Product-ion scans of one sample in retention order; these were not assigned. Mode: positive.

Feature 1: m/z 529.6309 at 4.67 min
mz = { 110.0733, 129.1021, 166.0630, 168.0999, 180.1026, 181.1059, 212.1073, 305.1869, 361.1786, 412.3201 };
rel_int = { 29, 26, 21, 21, 100, 24, 25, 23, 23, 24 };

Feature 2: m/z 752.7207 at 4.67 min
mz = { 110.0719, 192.0772, 209.1051, 212.1031, 260.1960, 283.1410, 423.2006, 538.2278, 669.2741, 670.2701 };
rel_int = { 43, 54, 100, 56, 46, 35, 33, 36, 64, 34 };

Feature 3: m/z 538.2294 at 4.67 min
mz = { 110.0711, 120.0804, 157.1350, 166.0889, 180.1015, 182.0835, 192.0986, 209.1079, 506.2765, 538.2228 };
rel_int = { 44, 43, 34, 38, 100, 35, 42, 50, 34, 47 };

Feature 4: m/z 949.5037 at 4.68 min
mz = { 270.1798, 341.2190, 361.2160, 407.1632, 460.2873, 478.2035, 747.3726, 860.4360, 861.4687, 949.5080 };
rel_int = { 51, 65, 37, 30, 32, 32, 28, 36, 34, 100 };

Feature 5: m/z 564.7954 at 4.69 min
mz = { 110.0726, 157.1355, 166.0631, 181.1098, 192.0792, 209.1050, 212.1043, 238.1206, 266.1639, 538.2313 };
rel_int = { 71, 21, 26, 36, 33, 100, 23, 21, 30, 40 };

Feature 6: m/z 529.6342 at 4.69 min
mz = { 124.0727, 164.0739, 166.0612, 180.1048, 181.1106, 286.1366, 289.1504, 325.1426, 403.1462, 527.2563 };
rel_int = { 38, 33, 32, 100, 33, 39, 35, 42, 34, 38 };

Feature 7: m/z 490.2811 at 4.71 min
mz = { 118.0869, 129.1033, 159.1133, 173.1290, 174.1316, 201.1239, 205.1187, 226.1195, 244.1302, 391.2003 };
rel_int = { 15, 40, 23, 100, 12, 16, 39, 22, 29, 12 };

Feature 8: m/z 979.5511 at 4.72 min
mz = { 129.1033, 244.1305, 444.2467, 591.3161, 704.4028, 705.4048, 775.4401, 776.4448, 862.4760, 979.5526 };
rel_int = { 16, 25, 13, 27, 23, 9, 23, 11, 9, 100 };

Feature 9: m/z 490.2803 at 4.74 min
mz = { 118.0864, 120.0810, 129.1024, 159.1124, 173.1286, 201.1226, 205.1178, 226.1188, 244.1294, 391.1976 };
rel_int = { 17, 12, 40, 26, 100, 17, 35, 21, 28, 11 };

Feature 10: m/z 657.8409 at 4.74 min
mz = { 110.0714, 120.0807, 171.1125, 182.0815, 185.1649, 209.1026, 213.1593, 251.1503, 270.1813, 384.1871 };
rel_int = { 33, 40, 25, 20, 100, 24, 45, 21, 48, 40 };

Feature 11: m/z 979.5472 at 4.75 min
mz = { 129.1024, 244.1265, 444.2459, 573.3032, 575.3160, 591.3116, 704.3962, 775.4348, 776.4407, 979.5489 };
rel_int = { 17, 37, 27, 11, 10, 25, 22, 31, 13, 100 };

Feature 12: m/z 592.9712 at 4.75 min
mz = { 110.0711, 120.0809, 129.1023, 191.1177, 209.1022, 219.1120, 221.1253, 237.1246, 260.0867, 553.2794 };
rel_int = { 18, 100, 15, 45, 11, 16, 8, 12, 10, 8 };

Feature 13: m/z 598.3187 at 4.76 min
mz = { 136.0753, 159.0911, 171.1489, 199.1442, 256.1422, 284.1364, 345.1806, 417.7152, 418.2211, 551.2898 };
rel_int = { 100, 17, 83, 65, 21, 25, 23, 31, 17, 31 };

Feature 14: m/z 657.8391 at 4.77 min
mz = { 110.0715, 120.0810, 185.1641, 209.1023, 213.1599, 223.1545, 242.1490, 251.1493, 270.1797, 384.1855 };
rel_int = { 39, 46, 100, 29, 51, 23, 20, 21, 43, 45 };

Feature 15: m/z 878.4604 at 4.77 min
mz = { 120.0803, 213.1599, 270.1805, 276.1318, 313.2227, 341.2183, 460.2912, 488.2862, 538.2513, 878.4619 };
rel_int = { 37, 29, 68, 28, 26, 48, 32, 33, 47, 100 };

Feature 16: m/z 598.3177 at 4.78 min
mz = { 136.0748, 171.1484, 199.1426, 256.1417, 284.1393, 292.0941, 417.7161, 418.2180, 472.2446, 551.2923 };
rel_int = { 100, 88, 52, 21, 19, 22, 21, 27, 19, 23 };

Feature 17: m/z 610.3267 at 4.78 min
mz = { 120.0793, 180.0995, 185.1656, 343.1649, 344.1715, 345.1777, 466.2363, 470.2643, 591.3228, 610.3300 };
rel_int = { 29, 21, 28, 83, 100, 45, 22, 41, 21, 21 };

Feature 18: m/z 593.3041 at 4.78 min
mz = { 110.0690, 120.0820, 180.1016, 191.1159, 209.0995, 260.0828, 273.2211, 292.0960, 454.3350, 472.3399 };
rel_int = { 52, 100, 32, 62, 28, 24, 28, 64, 23, 46 };

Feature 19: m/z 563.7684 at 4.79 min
mz = { 110.0722, 136.0761, 166.0610, 235.1196, 237.1237, 238.1256, 257.1396, 265.1185, 400.1629, 497.2196 };
rel_int = { 30, 31, 13, 40, 100, 16, 12, 12, 18, 13 };

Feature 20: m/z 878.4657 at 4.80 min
mz = { 120.0808, 270.1823, 276.1346, 304.1484, 341.2193, 460.2928, 488.2869, 538.2532, 666.3121, 878.4590 };
rel_int = { 43, 99, 40, 36, 57, 35, 36, 35, 34, 100 };

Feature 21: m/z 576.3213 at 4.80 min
mz = { 110.0722, 120.0810, 129.1025, 156.0789, 159.0920, 180.1014, 186.1240, 237.1337, 458.3143, 571.3865 };
rel_int = { 86, 75, 100, 42, 44, 45, 54, 73, 54, 37 };

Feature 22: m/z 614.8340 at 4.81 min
mz = { 245.0745, 345.1783, 346.1842, 470.2670, 471.2715, 472.2697, 486.2628, 487.2673, 611.3492, 612.3485 };
rel_int = { 38, 70, 67, 95, 72, 32, 89, 60, 81, 100 };

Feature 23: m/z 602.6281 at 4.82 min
mz = { 110.0722, 156.0775, 192.0779, 209.1045, 212.1043, 269.1614, 272.1614, 308.1762, 471.2239, 538.2310 };
rel_int = { 63, 100, 29, 76, 46, 38, 18, 23, 19, 43 };

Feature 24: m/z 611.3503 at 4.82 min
mz = { 166.0886, 180.1042, 344.1743, 345.1829, 346.1879, 470.2677, 471.2710, 486.2648, 487.2651, 611.3507 };
rel_int = { 12, 14, 11, 89, 15, 100, 31, 64, 20, 91 };

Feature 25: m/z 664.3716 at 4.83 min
mz = { 187.1092, 201.1229, 215.1044, 245.0762, 343.1575, 344.1464, 345.1478, 458.3110, 571.3965, 642.4282 };
rel_int = { 22, 15, 100, 29, 16, 66, 18, 15, 20, 19 };

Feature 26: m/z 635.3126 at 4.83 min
mz = { 148.0764, 343.1674, 344.1721, 345.1737, 467.2441, 510.2265, 511.2343, 633.3451, 635.3139 };
rel_int = { 4, 100, 36, 4, 5, 6, 6, 12, 20 };

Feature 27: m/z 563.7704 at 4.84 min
mz = { 136.0754, 148.0759, 166.0849, 180.1024, 194.0842, 235.1189, 237.1250, 272.1523, 285.1376, 301.1584 };
rel_int = { 40, 37, 86, 80, 52, 72, 100, 36, 36, 37 };

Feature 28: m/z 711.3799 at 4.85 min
mz = { 120.0828, 217.1204, 218.1238, 233.1657, 261.1636, 262.1656, 330.1840, 348.1949, 364.1913, 467.2668 };
rel_int = { 30, 100, 11, 31, 30, 12, 38, 26, 17, 9 };

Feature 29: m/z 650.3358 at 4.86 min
mz = { 104.0533, 158.0905, 180.1023, 185.0552, 203.0687, 212.1060, 217.0822, 231.0631, 260.2028, 283.1429 };
rel_int = { 53, 39, 44, 37, 68, 52, 40, 71, 41, 100 };

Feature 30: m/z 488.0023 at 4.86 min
mz = { 110.0723, 131.0835, 159.0779, 173.1290, 180.1035, 185.0557, 185.1253, 209.1050, 212.1056, 283.1441 };
rel_int = { 100, 46, 32, 45, 59, 36, 31, 32, 49, 64 };

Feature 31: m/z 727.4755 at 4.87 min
mz = { 172.0716, 199.1803, 227.1759, 271.1411, 384.2281, 398.2396, 469.3161, 480.2822, 497.3113, 727.4747 };
rel_int = { 46, 66, 57, 100, 73, 64, 53, 55, 89, 46 };

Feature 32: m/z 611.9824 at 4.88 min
mz = { 101.0714, 110.0712, 120.0815, 121.0841, 129.1021, 209.1026, 221.1287, 237.1240, 251.1506, 260.0872 };
rel_int = { 6, 16, 100, 9, 17, 8, 7, 10, 9, 9 };

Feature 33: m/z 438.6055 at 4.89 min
mz = { 120.0806, 129.1026, 164.0789, 180.1024, 196.0605, 234.1251, 253.1668, 270.1958, 364.1759, 365.1911 };
rel_int = { 78, 100, 34, 60, 45, 77, 69, 87, 78, 34 };

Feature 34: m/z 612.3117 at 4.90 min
mz = { 110.0714, 120.0803, 121.0840, 129.1013, 180.1002, 251.1487, 260.0847, 343.1611, 468.2486, 593.3283 };
rel_int = { 19, 100, 14, 19, 8, 9, 9, 7, 14, 8 };

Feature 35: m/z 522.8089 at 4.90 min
mz = { 120.0794, 129.1022, 169.0945, 169.1322, 180.1005, 187.1066, 197.1283, 215.1015, 276.1683, 311.1717 };
rel_int = { 36, 100, 39, 88, 58, 54, 49, 45, 36, 49 };

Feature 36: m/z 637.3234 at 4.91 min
mz = { 343.1653, 344.1735, 345.1760, 469.2574, 470.2603, 512.2393, 513.2422, 637.3247 };
rel_int = { 29, 100, 18, 14, 5, 11, 4, 40 };

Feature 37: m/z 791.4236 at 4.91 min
mz = { 129.1026, 159.0912, 166.0586, 186.1253, 209.1394, 220.1053, 237.1337, 350.2149, 451.2691, 659.3508 };
rel_int = { 32, 37, 57, 25, 29, 31, 100, 51, 28, 42 };

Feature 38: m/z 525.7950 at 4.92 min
mz = { 120.0810, 129.1017, 169.1330, 180.0999, 181.1077, 187.1089, 197.1285, 215.1025, 234.1244, 311.1706 };
rel_int = { 44, 65, 65, 100, 36, 28, 38, 25, 24, 40 };

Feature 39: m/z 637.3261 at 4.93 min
mz = { 343.1658, 344.1742, 345.1760, 469.2576, 470.2607, 512.2394, 637.3247 };
rel_int = { 35, 100, 21, 13, 5, 11, 27 };

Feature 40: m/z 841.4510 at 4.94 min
mz = { 110.0719, 129.1011, 159.0920, 166.0609, 186.1253, 220.1081, 237.1333, 245.0755, 350.2187, 451.2671 };
rel_int = { 22, 26, 25, 36, 20, 34, 100, 25, 42, 24 };

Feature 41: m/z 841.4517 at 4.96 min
mz = { 129.1037, 166.0609, 209.1363, 220.1050, 229.1158, 237.1335, 238.1369, 251.1454, 350.2181, 351.2198 };
rel_int = { 28, 35, 21, 41, 25, 100, 26, 22, 50, 17 };

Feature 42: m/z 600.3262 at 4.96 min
mz = { 110.0732, 120.0802, 136.0782, 180.1022, 185.1650, 209.0995, 212.1014, 345.1723, 390.1744, 478.2195 };
rel_int = { 32, 100, 53, 80, 46, 44, 31, 33, 29, 30 };

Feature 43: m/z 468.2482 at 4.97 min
mz = { 110.0699, 120.0786, 136.0751, 137.0806, 166.0542, 180.0998, 285.1587, 344.1729, 345.1712, 346.1271 };
rel_int = { 27, 22, 40, 23, 26, 27, 30, 100, 46, 26 };

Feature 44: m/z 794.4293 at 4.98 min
mz = { 129.1018, 159.0778, 180.1058, 183.1119, 245.0765, 254.1515, 313.1512, 341.1846, 412.2175, 430.2319 };
rel_int = { 47, 46, 52, 49, 48, 44, 48, 57, 100, 73 };

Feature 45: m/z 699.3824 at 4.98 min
mz = { 133.0865, 173.0813, 180.1016, 181.1037, 261.1253, 437.2351, 696.3636, 696.8655, 697.3824, 699.3828 };
rel_int = { 27, 11, 15, 10, 14, 11, 22, 12, 14, 100 };

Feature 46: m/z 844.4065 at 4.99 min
mz = { 180.1012, 185.0893, 189.1240, 213.0861, 237.1296, 284.1244, 365.1475, 401.2038, 402.2038, 502.2456 };
rel_int = { 16, 23, 14, 80, 16, 58, 14, 100, 19, 21 };

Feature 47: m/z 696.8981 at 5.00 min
mz = { 110.0703, 133.0867, 180.1003, 210.1140, 261.1332, 393.2127, 437.2357, 481.2603, 525.2930, 695.3223 };
rel_int = { 33, 41, 100, 36, 35, 67, 54, 55, 49, 39 };

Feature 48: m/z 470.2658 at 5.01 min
mz = { 126.0924, 136.0760, 166.0855, 180.1029, 285.1601, 343.1669, 344.1740, 345.1820, 346.1836, 470.2666 };
rel_int = { 8, 10, 21, 14, 9, 12, 55, 100, 21, 49 };

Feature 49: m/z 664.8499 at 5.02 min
mz = { 110.0721, 120.0802, 180.1036, 185.1643, 213.1583, 223.1573, 242.1478, 270.1812, 398.2034, 510.2278 };
rel_int = { 49, 29, 26, 100, 43, 33, 21, 39, 23, 21 };

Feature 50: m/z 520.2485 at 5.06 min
mz = { 110.0715, 120.0805, 136.0758, 166.0609, 192.1006, 235.1177, 237.1230, 257.1395, 285.1323, 382.1847 };
rel_int = { 28, 25, 45, 18, 19, 45, 100, 17, 16, 16 };

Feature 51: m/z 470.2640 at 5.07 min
mz = { 126.0907, 166.0855, 180.1007, 285.1595, 344.1725, 345.1811, 346.1836, 470.2654 };
rel_int = { 5, 10, 6, 4, 7, 100, 24, 67 };

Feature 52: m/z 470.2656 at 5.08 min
mz = { 126.0908, 166.0852, 180.1004, 285.1587, 344.1722, 345.1810, 346.1829, 470.2652 };
rel_int = { 4, 10, 5, 5, 5, 100, 18, 53 };

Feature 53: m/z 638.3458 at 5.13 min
mz = { 159.0902, 166.0850, 180.1008, 223.1546, 305.1853, 343.1632, 344.1711, 345.1742, 459.3084, 484.2470 };
rel_int = { 13, 19, 65, 13, 31, 42, 100, 28, 14, 23 };

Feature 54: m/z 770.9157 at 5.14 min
mz = { 180.0980, 186.1230, 197.0891, 214.1161, 215.1200, 245.0729, 344.1469, 428.2127, 458.3053, 557.2516 };
rel_int = { 20, 28, 20, 100, 27, 29, 37, 27, 27, 28 };

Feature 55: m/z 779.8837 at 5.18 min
mz = { 136.0741, 171.1474, 199.1412, 217.0780, 256.1410, 284.1349, 362.2049, 599.2868, 599.7820, 681.3173 };
rel_int = { 98, 100, 62, 19, 31, 19, 23, 25, 42, 28 };

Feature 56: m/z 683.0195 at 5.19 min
mz = { 110.0695, 120.0790, 129.0998, 171.1095, 185.1614, 186.1644, 213.1556, 237.1183, 242.1443, 270.1762 };
rel_int = { 20, 85, 27, 24, 100, 14, 46, 17, 12, 32 };

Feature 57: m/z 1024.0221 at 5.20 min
mz = { 120.0779, 129.1005, 180.0968, 185.1616, 213.1558, 270.1759, 341.2134, 523.2756, 917.9662, 1024.0205 };
rel_int = { 42, 29, 19, 39, 36, 60, 29, 40, 21, 100 };

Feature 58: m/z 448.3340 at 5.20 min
mz = { 156.1013, 161.1297, 255.2046, 273.2166, 274.2166, 383.2866, 428.3073, 430.3250, 431.3275, 448.3347 };
rel_int = { 11, 26, 15, 51, 8, 8, 11, 100, 36, 22 };

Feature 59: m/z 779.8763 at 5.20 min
mz = { 136.0735, 171.1449, 199.1406, 200.1419, 213.1533, 256.1415, 302.1473, 599.2748, 599.7600, 599.7887 };
rel_int = { 58, 100, 50, 23, 26, 22, 29, 43, 24, 31 };

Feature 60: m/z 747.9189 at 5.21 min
mz = { 129.0991, 148.0573, 169.1290, 180.0989, 181.0981, 185.1621, 261.1443, 344.1908, 457.2663, 580.2855 };
rel_int = { 46, 36, 40, 100, 40, 43, 76, 36, 47, 39 };

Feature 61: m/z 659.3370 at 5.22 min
mz = { 110.0692, 120.0779, 129.0991, 166.0838, 171.1093, 185.1600, 209.0966, 213.1542, 270.1764, 452.2369 };
rel_int = { 24, 78, 55, 27, 26, 100, 28, 43, 30, 29 };

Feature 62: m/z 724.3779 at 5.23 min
mz = { 120.0760, 180.0960, 307.1215, 474.2121, 475.2182, 476.2184, 599.2981, 600.2957, 601.3041, 724.3749 };
rel_int = { 7, 11, 8, 29, 7, 6, 59, 38, 7, 100 };

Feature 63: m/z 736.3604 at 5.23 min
mz = { 136.0726, 171.1457, 199.1386, 237.1306, 256.1387, 284.1348, 555.7625, 556.2567, 637.2878, 637.7979 };
rel_int = { 100, 57, 89, 16, 23, 19, 38, 25, 18, 23 };

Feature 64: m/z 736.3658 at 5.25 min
mz = { 120.0780, 125.0696, 136.0733, 171.1460, 180.0970, 199.1415, 256.1373, 284.1349, 362.1976, 555.7648 };
rel_int = { 23, 25, 100, 92, 27, 81, 23, 29, 31, 63 };

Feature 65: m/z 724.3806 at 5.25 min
mz = { 180.0969, 295.1387, 309.1480, 430.3328, 474.2183, 475.2283, 599.2987, 600.3035, 722.3049, 724.3824 };
rel_int = { 15, 14, 11, 23, 43, 14, 81, 29, 14, 100 };

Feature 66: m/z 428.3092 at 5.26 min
mz = { 117.0722, 126.0903, 128.0699, 137.0575, 156.0766, 166.0853, 180.0981, 273.2154, 410.2961, 428.3103 };
rel_int = { 32, 33, 31, 28, 28, 45, 94, 39, 32, 100 };

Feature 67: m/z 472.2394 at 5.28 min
mz = { 124.0735, 168.0615, 180.0994, 181.1029, 303.1657, 347.1568, 348.1602, 469.1593, 470.1544 };
rel_int = { 5, 7, 100, 14, 14, 17, 4, 4, 5 };

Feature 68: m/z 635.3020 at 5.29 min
mz = { 180.0990, 270.1085, 303.1743, 305.1859, 343.1287, 344.1664, 510.2191, 511.2197, 512.2321, 635.3002 };
rel_int = { 13, 6, 6, 6, 29, 17, 100, 31, 13, 26 };

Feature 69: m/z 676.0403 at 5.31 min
mz = { 129.1026, 141.1005, 159.0878, 186.1221, 244.0911, 272.1733, 300.1696, 458.3031, 571.3888, 642.4193 };
rel_int = { 33, 72, 47, 34, 38, 55, 34, 100, 38, 49 };

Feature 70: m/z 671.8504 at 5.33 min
mz = { 120.0777, 136.0741, 171.1476, 172.1519, 199.1422, 200.1427, 256.1419, 491.2484, 491.7480, 573.2814 };
rel_int = { 17, 93, 100, 20, 96, 18, 30, 36, 26, 20 };

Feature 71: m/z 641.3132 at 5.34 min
mz = { 110.0694, 136.0725, 180.0995, 181.1066, 184.1011, 251.1149, 365.1779, 377.1712, 470.2625, 595.3488 };
rel_int = { 47, 43, 100, 42, 40, 39, 46, 40, 46, 47 };

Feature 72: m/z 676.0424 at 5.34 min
mz = { 120.0794, 129.1023, 136.0734, 141.1002, 171.1481, 180.0981, 199.1445, 244.0898, 417.7104, 491.7422 };
rel_int = { 46, 53, 81, 50, 100, 43, 54, 36, 34, 58 };

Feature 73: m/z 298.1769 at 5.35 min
mz = { 126.0904, 152.0687, 166.0851, 180.1005, 211.1216, 212.1289, 213.1368, 225.1380, 271.1415, 285.1595 };
rel_int = { 43, 31, 82, 29, 32, 26, 41, 28, 29, 100 };

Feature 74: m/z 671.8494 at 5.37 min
mz = { 129.1020, 136.0746, 159.0890, 171.1480, 172.1518, 180.1008, 199.1414, 256.1450, 284.1342, 482.7290 };
rel_int = { 35, 100, 26, 78, 28, 32, 74, 30, 27, 26 };

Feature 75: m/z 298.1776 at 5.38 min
mz = { 126.0910, 152.0705, 166.0854, 180.1006, 211.1222, 212.1296, 213.1387, 225.1385, 272.1501, 285.1592 };
rel_int = { 42, 38, 100, 45, 38, 39, 46, 41, 34, 91 };

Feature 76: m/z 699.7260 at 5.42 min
mz = { 129.1022, 157.1338, 159.0915, 180.0997, 185.1264, 186.1259, 244.0908, 458.3101, 571.3941, 642.4267 };
rel_int = { 31, 100, 96, 22, 23, 23, 47, 73, 38, 43 };

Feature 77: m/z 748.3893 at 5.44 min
mz = { 180.1009, 181.1035, 305.1842, 444.2101 };
rel_int = { 100, 11, 10, 11 };

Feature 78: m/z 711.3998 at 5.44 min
mz = { 136.0743, 171.1468, 199.1440, 199.1797, 213.1583, 227.1739, 228.1774, 277.1533, 284.1354, 326.2439 };
rel_int = { 19, 13, 15, 57, 13, 100, 12, 12, 13, 48 };

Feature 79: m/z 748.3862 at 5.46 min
mz = { 173.1266, 180.0997, 181.1031, 305.1822, 444.2095 };
rel_int = { 5, 100, 14, 10, 10 };

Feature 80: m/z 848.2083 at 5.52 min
mz = { 129.1001, 159.0891, 166.0596, 209.1383, 237.1322, 350.2166, 451.2638, 458.3057, 571.3860, 642.4269 };
rel_int = { 31, 29, 55, 22, 100, 43, 29, 35, 23, 32 };

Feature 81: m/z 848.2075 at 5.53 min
mz = { 129.1007, 159.0887, 166.0588, 186.1212, 209.1372, 220.1056, 237.1311, 350.2137, 451.2600, 458.3041 };
rel_int = { 26, 22, 41, 22, 26, 37, 100, 41, 23, 39 };

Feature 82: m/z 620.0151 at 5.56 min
mz = { 120.0794, 147.1096, 169.1304, 180.0992, 197.1247, 215.1346, 235.1111, 329.1703, 477.9862, 539.9948 };
rel_int = { 49, 48, 74, 52, 51, 66, 49, 52, 57, 100 };

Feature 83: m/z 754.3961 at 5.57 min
mz = { 110.0698, 120.0795, 180.0985, 185.1612, 197.1324, 213.1556, 233.1504, 270.1785, 343.1549, 430.3258 };
rel_int = { 38, 40, 51, 100, 31, 43, 34, 25, 23, 26 };

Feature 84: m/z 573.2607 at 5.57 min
mz = { 130.0626, 180.0995, 299.0976, 300.1036, 317.1091, 318.1127, 319.1205, 426.2008, 427.1985, 444.2051 };
rel_int = { 57, 24, 50, 13, 100, 27, 12, 17, 12, 21 };

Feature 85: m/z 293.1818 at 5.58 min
mz = { 108.0809, 110.0592, 124.0766, 151.0079, 168.0632, 211.1241, 225.1332, 240.1567, 241.1685, 285.1564 };
rel_int = { 100, 72, 89, 54, 71, 77, 55, 69, 61, 99 };

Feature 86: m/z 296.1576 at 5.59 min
mz = { 110.0589, 124.0721, 125.0777, 168.0608, 169.0712, 225.1334, 240.1587, 241.1636, 271.1367, 285.1532 };
rel_int = { 60, 71, 55, 100, 54, 76, 96, 84, 58, 63 };

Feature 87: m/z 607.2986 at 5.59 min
mz = { 168.0960, 180.0986, 181.1015, 301.1481, 303.1635, 315.1287, 316.1316, 482.2169, 484.2425, 589.2955 };
rel_int = { 14, 53, 20, 20, 23, 100, 17, 18, 12, 12 };

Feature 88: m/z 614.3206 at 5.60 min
mz = { 180.1007, 235.1156, 299.2328, 321.1553, 456.3437, 474.3482, 475.3521, 534.3762, 611.3468, 614.3165 };
rel_int = { 96, 33, 51, 38, 36, 100, 53, 45, 33, 56 };

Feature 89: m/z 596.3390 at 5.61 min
mz = { 166.0809, 180.0966, 300.1741, 344.1605, 345.1732, 346.1763, 470.2548, 471.2586, 472.2609, 596.3378 };
rel_int = { 7, 6, 6, 5, 66, 17, 100, 32, 6, 25 };

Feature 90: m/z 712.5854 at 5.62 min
mz = { 110.0682, 120.0782, 129.0995, 136.0717, 180.0979, 230.1434, 355.6805, 365.1861, 622.2823, 710.3528 };
rel_int = { 52, 100, 83, 64, 46, 92, 63, 40, 43, 45 };

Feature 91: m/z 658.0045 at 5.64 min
mz = { 120.0769, 129.0977, 136.0718, 180.0992, 187.1020, 207.1068, 233.1569, 235.1016, 254.1414, 316.1558 };
rel_int = { 100, 36, 28, 32, 37, 71, 34, 32, 28, 35 };

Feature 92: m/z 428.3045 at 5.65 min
mz = { 100.0736, 128.0667, 137.0548, 161.1283, 170.0982, 180.1001, 273.2148, 303.1186, 412.3082, 428.3048 };
rel_int = { 20, 21, 23, 36, 20, 56, 39, 17, 22, 100 };

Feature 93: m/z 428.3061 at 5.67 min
mz = { 147.1102, 161.1295, 180.0926, 229.1188, 255.2053, 257.1540, 273.2139, 412.3021, 414.3306, 428.3017 };
rel_int = { 49, 47, 51, 34, 42, 35, 82, 37, 40, 100 };

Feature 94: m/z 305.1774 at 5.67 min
mz = { 124.0738, 131.0806, 136.0705, 138.0856, 143.0793, 166.0791, 180.0975, 181.0968, 195.0352, 214.1148 };
rel_int = { 16, 16, 16, 27, 18, 18, 100, 26, 16, 18 };

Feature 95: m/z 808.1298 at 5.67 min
mz = { 110.0695, 120.0777, 129.0986, 156.0721, 159.0857, 180.0964, 235.1100, 253.1200, 337.1893, 436.2215 };
rel_int = { 70, 70, 39, 69, 42, 100, 54, 65, 46, 49 };

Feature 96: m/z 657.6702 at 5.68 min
mz = { 120.0778, 129.0993, 166.0811, 180.0956, 181.1000, 182.0760, 207.1024, 240.1386, 243.1294, 272.1650 };
rel_int = { 59, 55, 49, 100, 36, 39, 46, 42, 34, 38 };

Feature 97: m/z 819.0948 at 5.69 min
mz = { 159.0753, 186.1173, 254.1434, 258.1368, 359.1835, 412.2068, 430.2193, 458.2960, 543.3054, 571.3748 };
rel_int = { 46, 56, 49, 48, 46, 55, 72, 100, 55, 49 };

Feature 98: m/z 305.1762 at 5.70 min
mz = { 106.0598, 120.0770, 124.0737, 131.0027, 132.0702, 134.0902, 138.0885, 180.0959, 182.1133, 245.1187 };
rel_int = { 22, 24, 28, 17, 22, 19, 36, 100, 19, 31 };

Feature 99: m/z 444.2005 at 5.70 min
mz = { 128.0671, 156.0969, 161.1283, 180.0948, 255.2028, 273.2121, 274.2193, 428.3022, 429.3077, 430.3183 };
rel_int = { 9, 22, 17, 7, 17, 34, 6, 41, 7, 100 };

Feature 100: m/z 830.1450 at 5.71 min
mz = { 129.0982, 136.0715, 137.0709, 180.0931, 199.1364, 213.0757, 215.1330, 258.1346, 303.1634, 448.3309 };
rel_int = { 78, 100, 34, 59, 41, 32, 35, 41, 32, 44 };

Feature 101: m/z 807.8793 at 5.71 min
mz = { 110.0683, 120.0782, 129.0984, 156.0736, 180.0950, 303.1628, 343.1553, 468.2389, 591.2961, 592.2985 };
rel_int = { 32, 43, 39, 36, 100, 56, 31, 39, 49, 35 };

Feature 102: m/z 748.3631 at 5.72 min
mz = { 180.0952, 181.0975, 305.1740, 444.1964, 445.1999 };
rel_int = { 100, 13, 12, 12, 4 };

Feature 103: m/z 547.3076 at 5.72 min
mz = { 180.0929, 271.1329, 272.1417, 273.1448, 297.1472, 298.1549, 299.1612, 422.2271, 423.2312, 547.3079 };
rel_int = { 20, 13, 43, 11, 44, 100, 29, 65, 22, 56 };

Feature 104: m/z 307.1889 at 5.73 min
mz = { 108.0749, 122.0915, 123.0959, 126.0859, 136.1033, 164.0992, 180.0948, 182.1103, 183.1128, 247.1712 };
rel_int = { 7, 92, 7, 13, 8, 20, 7, 100, 19, 14 };

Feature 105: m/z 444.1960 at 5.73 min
mz = { 145.0916, 156.0953, 161.1264, 180.0936, 255.2012, 271.1960, 273.2101, 428.2991, 429.3029, 430.3153 };
rel_int = { 19, 33, 48, 22, 17, 23, 56, 72, 15, 100 };

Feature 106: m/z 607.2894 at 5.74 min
mz = { 124.0698, 180.0940, 181.0998, 301.1418, 303.1573, 304.1589, 315.1220, 317.1362, 318.1427, 482.2073 };
rel_int = { 7, 100, 15, 11, 56, 14, 22, 63, 14, 18 };

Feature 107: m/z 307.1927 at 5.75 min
mz = { 122.0932, 123.0969, 126.0871, 136.1086, 164.1013, 165.0836, 180.0957, 182.1123, 183.1151, 247.1739 };
rel_int = { 78, 12, 8, 7, 18, 6, 8, 100, 14, 14 };

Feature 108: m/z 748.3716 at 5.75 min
mz = { 180.0963, 181.0996, 305.1772, 444.2005, 445.2050 };
rel_int = { 100, 11, 11, 16, 6 };

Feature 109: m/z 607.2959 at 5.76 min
mz = { 124.0712, 136.0690, 180.0963, 181.0980, 301.1437, 303.1620, 304.1623, 315.1254, 317.1400, 482.2144 };
rel_int = { 6, 5, 100, 8, 9, 52, 7, 9, 17, 6 };

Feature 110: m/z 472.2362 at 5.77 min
mz = { 166.0814, 180.0967, 269.1222, 287.1336, 329.1457, 345.1366, 346.1396, 347.1538, 412.2137, 472.2370 };
rel_int = { 25, 44, 32, 100, 31, 25, 26, 98, 51, 71 };

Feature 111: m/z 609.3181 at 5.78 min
mz = { 124.0732, 180.0988, 181.1021, 303.1649, 304.1682, 317.1438 };
rel_int = { 7, 100, 13, 48, 12, 5 };

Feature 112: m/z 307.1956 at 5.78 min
mz = { 121.0868, 122.0948, 123.0969, 124.0753, 164.0647, 164.1018, 180.0979, 181.0997, 182.1137, 247.1765 };
rel_int = { 13, 65, 10, 12, 12, 9, 62, 13, 100, 19 };

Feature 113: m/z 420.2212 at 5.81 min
mz = { 122.0917, 127.0927, 130.0628, 162.0935, 180.1001, 294.1291, 295.1372, 296.1404, 297.1400, 298.1667 };
rel_int = { 8, 8, 11, 8, 9, 36, 100, 22, 10, 9 };

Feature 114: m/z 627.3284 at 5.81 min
mz = { 180.0976, 202.0792, 303.1638, 327.1241, 344.1733, 377.1655, 378.1633, 468.2425, 484.2323, 502.2476 };
rel_int = { 73, 33, 100, 36, 23, 90, 24, 34, 24, 45 };

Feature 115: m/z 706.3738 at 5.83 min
mz = { 129.1014, 180.0999, 289.1156, 303.1737, 410.1970, 432.1762, 456.2070, 581.2949, 582.2957, 706.3732 };
rel_int = { 13, 21, 13, 8, 8, 7, 10, 30, 10, 100 };

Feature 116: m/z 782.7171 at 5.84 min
mz = { 116.0676, 120.0778, 136.0734, 159.0890, 169.1310, 180.0991, 217.1160, 218.1175, 436.2285, 650.3266 };
rel_int = { 23, 26, 24, 30, 30, 36, 100, 23, 19, 19 };

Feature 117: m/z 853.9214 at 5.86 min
mz = { 120.0805, 136.0751, 166.0849, 171.1477, 199.1431, 253.1169, 256.1412, 672.8219, 673.3243, 754.8587 };
rel_int = { 21, 100, 33, 73, 87, 38, 26, 37, 29, 22 };

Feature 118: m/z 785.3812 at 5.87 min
mz = { 110.0705, 120.0802, 129.1019, 169.1317, 209.1009, 217.1166, 218.1237, 337.1965, 365.1948, 436.2318 };
rel_int = { 27, 25, 12, 13, 15, 100, 19, 12, 22, 12 };

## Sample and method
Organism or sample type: Homo sapiens
Instrument: maXis
Study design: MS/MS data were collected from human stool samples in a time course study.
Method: maXis instrument, MS/MS
Material: stool
Dataset: Human Stool Study from Human Stool
